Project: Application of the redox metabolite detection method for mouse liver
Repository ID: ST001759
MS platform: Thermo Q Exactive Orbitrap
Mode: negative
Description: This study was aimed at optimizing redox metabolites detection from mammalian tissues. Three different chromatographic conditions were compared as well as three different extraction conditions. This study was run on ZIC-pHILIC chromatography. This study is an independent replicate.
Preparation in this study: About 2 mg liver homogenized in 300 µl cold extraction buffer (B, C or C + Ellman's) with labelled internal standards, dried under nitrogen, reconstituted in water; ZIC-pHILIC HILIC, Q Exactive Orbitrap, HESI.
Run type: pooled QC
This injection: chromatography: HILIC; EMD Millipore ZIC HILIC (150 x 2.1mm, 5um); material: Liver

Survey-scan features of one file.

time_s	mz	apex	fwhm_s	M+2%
557	229.971	1.7e4	8	-
557	354.033	1.6e4	6	-
558	562.037	3.0e4	12	-
559	292.059	1.2e5	8	-
559	143.071	9.5e4	484	-
559	142.999	6.5e4	27	-
559	343.076	4.9e4	9	-
559	196.054	4.8e4	17	-
559	684.088	4.3e4	11	-
559	152.035	3.7e4	26	-
559	500.051	3.6e4	14	-
559	337.089	3.1e4	3	-
559	319.079	2.5e4	11	-
559	179.989	2.4e4	32	-
559	236.174	2.3e4	14	-
559	255.019	1.9e4	8	-
559	386.992	1.8e4	17	-
560	131.046	6.9e4	17	-
560	207.036	5.8e4	11	-
560	125.900	3.5e4	6	-
560	93.001	3.0e4	101	-
560	233.191	2.8e4	12	-
560	313.113	2.4e4	8	-
560	313.001	2.3e4	8	-
560	208.985	2.2e4	23	-
560	139.077	2.1e4	14	-
560	247.982	2.1e4	9	-
560	185.969	2.1e4	12	-
560	213.150	2.1e4	9	-
560	200.056	2.0e4	14	-
560	159.030	2.0e4	11	-
560	97.030	1.9e4	14	-
562	226.996	5.6e4	18	-
562	112.988	3.6e4	12	-
562	155.072	3.6e4	139	-
562	163.113	3.4e4	33	-
562	96.985	3.0e4	49	-
562	249.171	2.9e4	21	-
562	163.077	2.2e4	36	-
562	225.150	2.2e4	14	-
562	123.009	2.1e4	15	-
562	207.103	1.9e4	17	-
562	109.029	1.8e4	8	-
562	294.135	1.7e4	6	-
563	341.109	1.9e4	10	-
563	236.005	5.4e4	28	-
563	269.964	4.5e4	6	-
563	369.019	3.0e4	12	-
563	117.056	2.6e4	108	-
563	286.920	2.2e4	14	-
563	682.132	1.6e4	14	-
564	535.027	2.9e4	11	-
565	111.020	2.7e4	18	-
565	141.056	2.5e4	21	-
565	134.865	2.3e4	15	-
565	197.155	1.9e4	11	-
565	257.925	1.8e4	6	-
565	241.012	1.7e4	6	-
565	229.959	1.6e4	5	-
566	397.018	4.4e4	18	-
566	391.001	3.6e4	12	-
566	430.993	2.5e4	3	-
566	220.936	2.4e4	9	-
566	130.015	2.1e4	11	-
566	192.103	1.7e4	6	-
568	324.094	8.5e4	14	-
568	348.025	7.5e4	21	-
568	286.060	3.7e4	18	-
568	154.087	3.5e4	39	-
568	125.900	3.2e4	12	-
568	246.930	3.2e4	15	-
568	112.999	2.4e4	14	-
568	328.925	2.2e4	11	-
568	253.145	1.9e4	6	-
568	86.025	1.9e4	23	-
568	94.977	1.9e4	8	-
568	306.897	1.9e4	15	-
568	276.992	1.7e4	9	-
568	238.020	1.6e4	9	-
569	132.868	3.7e4	21	-
569	166.041	2.2e4	14	-
569	172.917	1.6e4	14	-
569	201.077	1.6e4	8	-
570	312.914	1.6e4	25	-
571	222.915	1.3e5	27	-
571	228.932	1.2e5	23	-
571	294.904	2.8e4	14	-
571	175.016	2.6e4	8	-
571	298.914	1.9e4	27	-
571	453.989	1.6e4	15	-
572	276.932	2.6e4	14	-
572	364.991	3.4e4	7	-
572	256.891	2.6e4	20	-
572	334.897	2.4e4	11	-
572	194.940	2.3e4	21	-
572	320.896	2.0e4	12	-
572	213.150	1.6e4	11	-
574	188.939	1.0e5	29	-
574	96.978	9.3e4	9	-
574	166.029	4.5e4	15	-
574	166.023	3.9e4	177	-
574	223.134	2.7e4	9	-
574	125.061	2.7e4	173	-
574	148.962	2.2e4	8	-
574	336.899	1.7e4	15	-
574	250.948	1.7e4	6	-
574	394.851	1.7e4	12	-
574	123.056	1.6e4	21	-
575	162.960	8.5e4	30	-
575	244.906	3.6e4	14	-
575	235.954	2.8e4	9	-
575	140.966	2.6e4	30	-
575	135.945	2.6e4	35	-
575	174.955	2.5e4	23	-
575	199.134	2.5e4	33	-
575	167.072	2.5e4	6	-
575	166.015	1.9e4	14	-
575	192.103	1.8e4	21	-
575	119.050	1.8e4	14	-
575	310.878	1.7e4	12	-
575	181.087	1.7e4	20	-
575	173.046	1.7e4	9	-
577	116.929	6.5e4	42	-
577	235.121	5.5e4	39	-
577	173.958	4.6e4	29	-
577	180.958	4.4e4	24	-
577	328.880	3.8e4	15	-
577	146.966	3.4e4	20	-
577	103.999	3.3e4	48	-
577	116.035	2.4e4	29	-
577	163.040	2.4e4	21	-
577	97.030	2.2e4	12	-
577	197.082	2.1e4	18	-
577	225.150	2.1e4	9	-
577	280.021	1.9e4	10	-
577	164.035	1.9e4	9	-
577	103.004	1.8e4	12	-
578	273.992	5.7e4	14	-
578	78.959	9.4e4	18	-
578	262.908	5.6e4	24	-
578	141.056	2.5e4	6	-
578	159.103	2.3e4	29	-
578	123.045	2.2e4	32	-
578	188.963	1.8e4	6	-
578	184.002	1.7e4	9	-
578	323.985	1.7e4	5	-
579	272.907	1.6e4	12	-
580	208.020	1.2e5	14	-
580	202.004	4.8e4	15	-
580	258.921	4.2e4	21	-
580	313.985	4.0e4	7	-
580	241.996	3.5e4	12	-
580	307.968	3.2e4	12	-
580	238.932	3.1e4	8	-
580	223.077	2.8e4	4	-
580	315.081	2.8e4	8	-
580	220.936	2.2e4	5	-
580	186.026	2.1e4	12	-
580	126.020	1.9e4	15	-
580	294.135	1.9e4	14	-
580	221.155	1.9e4	7	-
580	109.029	1.7e4	12	-
580	247.171	1.7e4	11	-
580	373.940	1.6e4	9	-
581	231.023	2.3e4	5	-
581	227.129	2.0e4	8	-
581	251.165	1.9e4	11	-
581	291.990	1.8e4	7	-
581	560.081	1.7e4	9	-
581	231.006	1.6e4	11	-
583	145.124	3.8e4	383	-
583	125.097	2.3e4	115	-
583	152.060	2.2e4	8	-
583	337.063	2.0e4	12	-
583	238.889	1.8e4	12	-
583	162.982	1.6e4	6	-
584	104.035	9.3e4	15	-
584	74.025	4.1e4	20	-
584	313.931	3.2e4	14	-
584	144.976	2.2e4	32	-
584	226.018	2.1e4	17	-
584	251.016	1.6e4	11	-
584	404.105	1.6e4	5	-
584	326.043	1.6e4	8	-
584	153.056	1.6e4	11	-
586	96.977	9.6e4	11	-
586	236.031	3.2e4	8	-
586	156.030	3.1e4	14	-
586	545.065	3.0e4	12	-
586	569.002	2.7e4	10	-
586	213.143	2.4e4	53	-
586	108.046	2.4e4	29	-
586	93.018	2.4e4	18	-
586	280.207	1.8e4	14	-
586	229.959	1.7e4	14	-
587	580.048	4.4e4	10	-
587	312.172	2.6e4	17	-
587	294.180	2.5e4	12	-
587	260.993	1.2e5	2	-
587	297.883	1.1e5	4	-
